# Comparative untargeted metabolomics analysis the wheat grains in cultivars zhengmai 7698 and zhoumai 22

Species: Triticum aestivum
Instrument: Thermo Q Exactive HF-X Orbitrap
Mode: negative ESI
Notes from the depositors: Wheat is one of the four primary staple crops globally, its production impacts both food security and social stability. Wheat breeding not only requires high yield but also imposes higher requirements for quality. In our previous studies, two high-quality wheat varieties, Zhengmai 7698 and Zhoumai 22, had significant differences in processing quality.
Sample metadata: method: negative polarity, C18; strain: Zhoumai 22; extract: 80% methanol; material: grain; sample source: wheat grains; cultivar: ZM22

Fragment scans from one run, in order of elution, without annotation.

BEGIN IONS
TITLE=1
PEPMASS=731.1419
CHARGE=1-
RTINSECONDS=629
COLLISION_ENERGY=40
75.968 11
112.984 57
129.936 10
191.035 12
216.001 100
255.210 11
255.237 44
300.975 15
301.005 16
323.230 12
352.836 11
459.212 13
END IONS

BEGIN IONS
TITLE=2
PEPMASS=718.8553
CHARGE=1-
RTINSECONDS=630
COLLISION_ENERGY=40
78.958 22
137.180 12
152.995 18
255.235 21
300.988 100
434.768 14
452.505 13
710.239 16
710.361 24
END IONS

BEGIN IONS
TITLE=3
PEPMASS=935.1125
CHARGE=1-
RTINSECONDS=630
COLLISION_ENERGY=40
77.876 25
291.328 32
300.831 28
300.943 44
301.006 100
332.252 25
374.738 24
END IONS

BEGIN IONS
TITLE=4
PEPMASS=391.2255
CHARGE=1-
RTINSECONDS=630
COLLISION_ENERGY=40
152.995 17
255.233 100
391.226 25
END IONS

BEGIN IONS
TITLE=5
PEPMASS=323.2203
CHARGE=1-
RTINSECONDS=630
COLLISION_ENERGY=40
98.954 4
255.233 100
323.220 67
END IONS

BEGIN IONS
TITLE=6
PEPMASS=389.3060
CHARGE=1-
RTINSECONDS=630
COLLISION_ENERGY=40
81.033 22
96.959 17
123.044 83
300.984 11
321.211 32
389.306 100
END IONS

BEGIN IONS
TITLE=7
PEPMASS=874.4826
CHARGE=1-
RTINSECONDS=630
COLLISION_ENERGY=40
67.248 11
94.373 13
183.580 15
184.413 11
300.981 100
504.785 15
710.382 35
END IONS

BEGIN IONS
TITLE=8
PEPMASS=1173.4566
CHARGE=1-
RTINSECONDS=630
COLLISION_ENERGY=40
105.940 9
213.957 100
213.983 36
300.975 27
301.016 17
374.257 9
389.246 9
1011.516 9
END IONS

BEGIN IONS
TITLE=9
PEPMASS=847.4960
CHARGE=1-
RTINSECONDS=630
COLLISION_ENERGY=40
73.086 30
78.958 31
159.126 34
300.959 48
301.007 100
439.447 28
END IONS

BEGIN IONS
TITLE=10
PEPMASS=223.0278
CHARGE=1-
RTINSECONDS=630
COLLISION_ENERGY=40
74.990 9
92.995 1
93.000 2
112.985 1
116.996 1
149.009 8
182.990 1
202.996 1
206.997 4
223.028 100
END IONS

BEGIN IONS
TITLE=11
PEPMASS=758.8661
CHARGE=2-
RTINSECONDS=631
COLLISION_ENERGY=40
112.722 6
152.995 15
171.101 22
197.568 7
213.364 49
213.391 100
241.012 13
255.233 18
256.234 9
300.991 40
471.868 8
726.398 17
729.603 7
END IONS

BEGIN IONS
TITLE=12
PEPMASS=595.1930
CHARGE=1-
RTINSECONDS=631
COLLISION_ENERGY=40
77.905 3
78.958 6
96.969 4
102.956 3
108.077 3
112.984 100
118.995 3
137.142 3
152.994 16
180.974 7
248.961 7
255.232 99
300.967 9
301.009 14
323.220 31
391.224 26
445.395 3
455.111 3
459.211 40
END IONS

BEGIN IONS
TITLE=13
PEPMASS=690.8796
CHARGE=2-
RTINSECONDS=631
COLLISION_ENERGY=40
102.663 11
134.395 14
301.001 100
419.522 12
711.794 37
850.918 14
1268.436 13
END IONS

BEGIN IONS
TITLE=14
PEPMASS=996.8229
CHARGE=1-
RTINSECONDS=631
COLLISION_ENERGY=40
140.953 20
162.915 17
177.115 20
301.006 100
346.198 20
462.250 20
711.746 33
END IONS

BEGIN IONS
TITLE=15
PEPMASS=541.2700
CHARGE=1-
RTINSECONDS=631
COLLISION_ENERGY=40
115.934 4
166.931 4
205.162 15
241.000 4
256.238 5
300.995 37
473.282 100
481.316 7
541.276 5
END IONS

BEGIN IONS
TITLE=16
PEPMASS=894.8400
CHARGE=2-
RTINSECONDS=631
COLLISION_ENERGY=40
161.132 23
221.672 42
221.693 59
228.649 26
300.993 100
301.054 30
360.451 26
387.838 31
710.350 27
END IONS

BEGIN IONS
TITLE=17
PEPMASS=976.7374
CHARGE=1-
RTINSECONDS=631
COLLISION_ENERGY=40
78.958 17
152.996 3
255.233 42
279.233 100
300.961 5
301.004 11
658.401 3
976.738 83
END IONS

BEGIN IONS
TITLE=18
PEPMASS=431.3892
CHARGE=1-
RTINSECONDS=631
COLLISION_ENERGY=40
78.958 1
81.033 1
122.037 1
125.023 1
130.983 3
158.978 5
194.768 1
226.967 3
242.057 1
300.956 1
300.994 3
365.749 1
389.380 4
431.390 100
END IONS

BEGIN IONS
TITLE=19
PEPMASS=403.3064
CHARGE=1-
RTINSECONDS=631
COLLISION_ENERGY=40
115.921 58
130.944 77
178.892 19
198.933 37
300.968 74
301.011 100
END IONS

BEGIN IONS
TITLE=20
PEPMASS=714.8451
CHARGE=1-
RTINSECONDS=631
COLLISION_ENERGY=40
78.892 4
78.958 37
152.995 37
255.233 100
298.024 6
300.971 34
301.015 22
711.759 15
711.894 7
END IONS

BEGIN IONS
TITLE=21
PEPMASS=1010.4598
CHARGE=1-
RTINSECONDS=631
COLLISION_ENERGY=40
159.141 36
207.853 33
237.733 31
300.969 100
301.011 97
407.730 36
711.868 45
738.520 37
END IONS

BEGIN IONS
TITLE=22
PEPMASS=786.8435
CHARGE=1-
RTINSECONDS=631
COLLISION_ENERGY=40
81.016 31
301.010 100
489.833 32
699.739 34
END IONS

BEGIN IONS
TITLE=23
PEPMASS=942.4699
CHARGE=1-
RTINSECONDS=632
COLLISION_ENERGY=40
114.137 21
152.996 21
279.235 51
300.961 47
301.003 100
382.315 23
738.510 45
END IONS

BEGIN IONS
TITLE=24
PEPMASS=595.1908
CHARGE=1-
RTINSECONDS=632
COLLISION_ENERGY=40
78.958 12
112.984 100
152.997 17
248.962 7
255.233 96
259.119 6
282.807 6
300.992 39
323.221 30
391.224 32
459.212 43
END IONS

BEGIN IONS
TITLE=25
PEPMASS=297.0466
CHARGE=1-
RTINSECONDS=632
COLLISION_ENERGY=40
72.061 4
76.005 5
92.927 13
102.957 7
132.981 8
149.009 45
160.977 20
190.994 6
228.992 13
256.985 9
264.985 25
276.994 14
281.019 7
297.048 100
END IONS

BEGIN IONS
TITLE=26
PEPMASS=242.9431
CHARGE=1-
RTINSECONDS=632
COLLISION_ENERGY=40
118.965 15
146.960 73
160.976 4
174.930 3
174.955 100
END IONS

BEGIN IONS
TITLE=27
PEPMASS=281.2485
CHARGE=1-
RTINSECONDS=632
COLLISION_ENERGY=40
240.993 1
281.248 100
END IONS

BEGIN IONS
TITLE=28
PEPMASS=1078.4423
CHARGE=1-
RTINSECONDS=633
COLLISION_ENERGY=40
218.120 100
218.146 22
219.173 17
231.001 20
279.235 28
291.967 17
300.993 39
317.665 21
410.993 19
738.514 30
END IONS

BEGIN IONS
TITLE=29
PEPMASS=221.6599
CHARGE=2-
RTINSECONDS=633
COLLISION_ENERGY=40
62.564 12
62.567 23
64.066 10
81.150 12
114.233 9
116.256 10
118.570 9
154.994 42
165.187 10
180.993 17
192.992 13
206.024 18
225.193 11
259.481 12
300.986 100
END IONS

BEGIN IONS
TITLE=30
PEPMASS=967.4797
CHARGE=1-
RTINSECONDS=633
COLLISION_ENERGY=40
71.008 20
77.900 21
160.803 20
300.987 100
301.043 32
301.100 22
315.731 18
369.725 21
611.489 21
948.062 20
END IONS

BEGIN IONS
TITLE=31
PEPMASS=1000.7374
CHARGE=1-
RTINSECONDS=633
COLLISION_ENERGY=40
78.958 14
279.233 100
300.977 18
711.274 9
1000.737 64
END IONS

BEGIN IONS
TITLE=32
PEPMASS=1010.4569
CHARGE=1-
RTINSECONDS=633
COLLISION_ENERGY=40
273.740 14
279.237 24
300.982 100
710.470 33
791.766 14
END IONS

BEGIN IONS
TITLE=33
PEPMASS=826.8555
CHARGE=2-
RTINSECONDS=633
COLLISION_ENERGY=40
131.769 3
179.855 3
194.264 4
221.977 3
279.233 100
281.249 4
300.983 26
548.847 4
710.369 4
710.499 7
766.540 81
1338.906 4
END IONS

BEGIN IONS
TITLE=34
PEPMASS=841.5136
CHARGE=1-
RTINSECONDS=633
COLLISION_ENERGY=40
80.965 63
189.069 21
300.990 100
461.878 18
470.731 21
596.593 20
693.932 21
END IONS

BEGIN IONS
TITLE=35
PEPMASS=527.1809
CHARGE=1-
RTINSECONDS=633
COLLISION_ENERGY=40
74.932 6
112.984 61
131.169 7
152.996 9
180.974 7
215.750 6
255.233 100
259.951 6
298.818 6
300.967 13
301.010 20
323.221 31
351.936 7
391.227 36
408.072 6
455.821 7
459.211 35
474.744 7
END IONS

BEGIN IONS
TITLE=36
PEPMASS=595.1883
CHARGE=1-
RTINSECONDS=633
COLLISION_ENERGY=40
78.958 50
96.969 18
112.984 100
152.996 12
190.117 8
255.233 82
300.969 32
301.013 35
316.952 9
323.225 27
391.231 31
459.213 57
END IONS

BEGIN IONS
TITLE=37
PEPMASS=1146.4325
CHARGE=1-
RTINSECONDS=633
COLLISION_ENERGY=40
80.881 20
300.943 28
300.998 100
301.057 20
302.292 22
699.675 20
712.759 20
END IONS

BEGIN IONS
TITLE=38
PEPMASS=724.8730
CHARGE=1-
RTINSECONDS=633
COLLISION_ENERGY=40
50.965 32
64.091 27
112.986 100
186.999 34
248.963 46
263.970 33
300.982 71
301.016 41
310.027 34
316.953 49
334.239 32
717.479 33
END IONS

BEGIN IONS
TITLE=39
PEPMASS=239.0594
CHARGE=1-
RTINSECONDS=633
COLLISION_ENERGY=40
74.990 5
91.021 7
102.956 32
112.985 3
214.246 7
214.272 3
223.005 4
223.028 100
END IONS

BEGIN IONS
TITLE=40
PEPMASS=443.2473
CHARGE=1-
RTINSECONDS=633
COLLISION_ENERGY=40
102.956 30
112.985 9
159.086 4
170.946 5
213.780 21
238.932 13
300.979 5
359.154 100
427.216 47
443.247 24
END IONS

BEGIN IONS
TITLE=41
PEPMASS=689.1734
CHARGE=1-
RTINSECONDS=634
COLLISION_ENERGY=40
112.978 32
112.986 87
113.137 22
180.974 32
204.886 19
248.964 22
281.250 24
300.977 100
301.018 27
305.126 20
349.241 44
433.844 20
526.374 26
END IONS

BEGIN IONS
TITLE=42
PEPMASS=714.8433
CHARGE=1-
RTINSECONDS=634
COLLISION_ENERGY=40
78.958 32
117.950 7
152.997 28
215.183 92
255.233 100
300.981 23
END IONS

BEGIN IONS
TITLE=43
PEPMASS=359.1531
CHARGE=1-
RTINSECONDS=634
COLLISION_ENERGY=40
61.062 1
81.953 1
112.984 6
145.149 1
154.974 2
217.074 2
222.963 3
277.076 1
301.000 7
357.140 2
359.153 100
END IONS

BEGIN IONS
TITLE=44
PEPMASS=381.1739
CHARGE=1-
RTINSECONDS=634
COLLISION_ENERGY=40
96.959 3
99.925 44
100.932 4
102.061 3
114.928 3
115.920 29
116.927 78
149.096 5
171.841 3
214.773 20
301.004 8
381.174 100
END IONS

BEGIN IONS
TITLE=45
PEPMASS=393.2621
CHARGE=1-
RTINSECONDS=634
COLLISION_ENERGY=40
71.049 10
87.878 5
89.023 32
152.996 5
244.305 5
255.236 22
256.240 9
257.240 31
281.285 26
300.974 14
325.275 100
352.149 6
393.265 87
END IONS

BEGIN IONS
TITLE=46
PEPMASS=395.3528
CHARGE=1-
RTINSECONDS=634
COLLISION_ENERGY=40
55.987 3
79.066 3
102.948 16
146.938 16
163.197 3
190.928 18
214.166 4
281.251 7
300.991 28
310.685 3
327.291 4
339.243 13
349.348 28
354.993 4
367.235 19
375.005 3
381.199 4
395.353 100
END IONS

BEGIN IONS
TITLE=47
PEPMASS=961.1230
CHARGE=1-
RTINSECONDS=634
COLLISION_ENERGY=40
92.895 26
110.045 28
132.998 29
218.115 88
218.143 100
299.699 26
300.991 37
483.671 30
572.666 26
END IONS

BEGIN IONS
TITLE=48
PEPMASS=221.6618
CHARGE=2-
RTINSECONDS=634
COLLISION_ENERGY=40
62.461 7
62.464 7
70.711 6
154.993 18
200.997 11
201.017 5
206.022 7
213.423 100
213.447 14
300.997 27
END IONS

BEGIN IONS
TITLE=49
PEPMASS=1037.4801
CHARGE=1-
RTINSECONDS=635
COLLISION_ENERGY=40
103.915 16
136.837 20
300.994 100
365.102 20
441.094 17
542.312 21
870.442 18
965.890 19
END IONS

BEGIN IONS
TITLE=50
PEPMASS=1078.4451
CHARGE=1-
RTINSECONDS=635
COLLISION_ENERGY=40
114.008 8
152.925 10
262.978 9
300.990 100
375.010 10
710.641 28
END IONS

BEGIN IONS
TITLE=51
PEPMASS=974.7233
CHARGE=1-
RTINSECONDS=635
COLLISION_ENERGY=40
216.220 58
216.246 100
277.221 18
279.235 37
300.994 49
301.254 17
351.064 17
522.541 17
974.736 60
END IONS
